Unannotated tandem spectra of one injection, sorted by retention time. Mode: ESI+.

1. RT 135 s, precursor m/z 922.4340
m/z, intensity
242.091, 57
268.110, 51
318.114, 29
355.149, 31
394.161, 33
412.173, 58
414.188, 50
491.220, 35
509.232, 126
510.233, 34
511.247, 477
512.250, 118
513.253, 26
535.252, 24
568.272, 47
622.284, 24
679.305, 76
680.308, 22
681.322, 135
682.325, 58
778.378, 540
779.382, 229
780.382, 51
835.400, 35
847.401, 44
904.424, 32
920.453, 59
922.436, 999

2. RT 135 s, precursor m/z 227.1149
m/z, intensity
67.997, 120
71.993, 71
80.000, 43
86.012, 703
86.049, 120
87.016, 35
94.020, 31
114.014, 288
114.050, 371
124.072, 42
125.032, 59
126.014, 32
136.075, 331
137.078, 32
143.045, 127
153.104, 146
154.089, 79
169.029, 26
170.037, 334
171.040, 33
181.102, 40
182.089, 33
183.119, 39
199.117, 265
200.118, 29
210.087, 55
225.100, 30
227.115, 999

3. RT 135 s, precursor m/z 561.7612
m/z, intensity
70.013, 261
86.012, 106
127.047, 165
129.064, 122
155.048, 226
171.045, 203
217.093, 181
227.115, 105
256.108, 90
260.104, 655
261.106, 94
268.108, 149
274.121, 94
299.128, 111
329.143, 543
330.144, 91
355.155, 112
357.165, 999
358.167, 160
383.667, 223
384.170, 110
432.196, 357
432.700, 150
488.725, 103
499.221, 303
500.228, 87
527.243, 156
561.762, 286

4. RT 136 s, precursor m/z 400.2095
m/z, intensity
70.013, 204
86.012, 179
86.049, 306
101.027, 678
115.045, 168
127.048, 317
128.032, 130
129.027, 758
129.063, 123
143.046, 278
143.082, 142
145.061, 204
155.047, 506
163.076, 245
171.045, 592
172.048, 92
173.060, 78
200.076, 125
229.132, 324
242.128, 549
257.105, 87
260.140, 999
261.142, 146
268.110, 104
286.123, 84
299.154, 207
317.167, 514
318.170, 98

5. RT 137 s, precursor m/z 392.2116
m/z, intensity
70.013, 61
84.033, 41
86.013, 86
86.049, 185
101.027, 560
115.046, 89
127.048, 117
129.027, 497
129.064, 130
130.031, 31
130.047, 46
143.046, 159
143.082, 81
147.077, 197
155.048, 210
171.045, 236
200.075, 99
226.131, 201
227.120, 40
242.128, 46
244.143, 999
245.147, 144
257.104, 42
268.111, 34
283.158, 62
286.122, 76
301.170, 610
302.173, 95

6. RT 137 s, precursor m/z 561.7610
m/z, intensity
70.013, 273
86.012, 87
127.048, 124
129.064, 89
143.045, 69
155.048, 160
171.045, 205
211.083, 66
217.094, 98
260.104, 625
261.105, 84
268.110, 165
299.130, 90
329.142, 506
330.144, 101
355.154, 92
357.165, 999
358.166, 174
383.668, 292
384.173, 89
414.188, 98
432.197, 347
432.698, 173
488.724, 87
499.222, 288
500.224, 96
527.244, 132
561.762, 303

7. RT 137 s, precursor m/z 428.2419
m/z, intensity
70.013, 41
72.029, 122
116.030, 461
127.048, 48
129.064, 467
130.067, 41
155.047, 47
157.064, 313
173.061, 999
174.064, 87
203.076, 31
211.119, 34
214.094, 39
256.145, 60
272.142, 98
313.172, 35

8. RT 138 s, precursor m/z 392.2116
m/z, intensity
70.013, 68
84.033, 48
86.012, 93
86.049, 168
101.027, 600
115.045, 93
127.048, 129
129.027, 512
129.063, 119
130.031, 32
130.047, 47
143.045, 148
143.082, 93
147.077, 203
155.048, 199
171.045, 252
200.076, 105
226.131, 207
242.128, 47
244.144, 999
245.147, 127
257.103, 42
268.110, 36
283.159, 47
286.122, 65
301.171, 602
302.173, 93

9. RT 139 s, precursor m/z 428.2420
m/z, intensity
70.013, 77
72.029, 121
86.012, 54
86.048, 61
116.030, 462
127.048, 67
129.064, 491
130.068, 36
143.046, 97
155.048, 62
157.063, 330
158.065, 33
171.045, 158
173.061, 999
174.064, 88
199.153, 33
203.076, 172
214.095, 31
227.115, 34
255.125, 55
256.145, 61
272.143, 93
313.171, 39
425.206, 53

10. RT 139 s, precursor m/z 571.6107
m/z, intensity
86.012, 482
117.025, 189
127.047, 182
129.064, 999
143.046, 319
145.025, 199
155.048, 296
171.045, 777
173.061, 265
189.058, 473
204.107, 387
226.094, 292
242.092, 289
244.108, 139
283.122, 260
300.101, 290
341.167, 289
370.197, 208
398.194, 366
445.235, 408
453.238, 156
506.226, 167
523.592, 739
523.926, 651
524.259, 322
524.594, 138
568.307, 260
569.309, 198

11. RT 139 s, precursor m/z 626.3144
m/z, intensity
70.013, 45
86.012, 67
127.048, 72
129.063, 39
143.045, 51
143.082, 64
155.047, 148
171.045, 319
172.047, 34
189.058, 283
268.110, 135
286.122, 999
287.125, 146
325.135, 36
343.147, 100
381.166, 39
410.232, 47
456.202, 766
457.205, 187
623.032, 203
624.035, 59
626.317, 40

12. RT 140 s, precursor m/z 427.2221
m/z, intensity
70.013, 81
72.029, 85
86.012, 263
86.049, 119
101.027, 146
116.030, 311
129.027, 70
129.064, 290
143.046, 386
155.048, 70
157.064, 303
171.045, 999
172.049, 80
173.061, 808
175.088, 65
203.076, 160
229.130, 74
255.124, 221
256.144, 180
272.144, 169
284.143, 211
285.140, 75
312.151, 150
313.169, 78
329.179, 133
363.190, 501
363.691, 201
425.206, 380

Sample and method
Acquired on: impact HD
Preparation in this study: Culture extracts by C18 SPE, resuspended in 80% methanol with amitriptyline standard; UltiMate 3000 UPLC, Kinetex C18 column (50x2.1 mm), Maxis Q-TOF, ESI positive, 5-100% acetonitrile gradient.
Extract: methanol
Medium: DSMZ medium 514
Run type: medium control
Setting: growth temperature 28 C
Title: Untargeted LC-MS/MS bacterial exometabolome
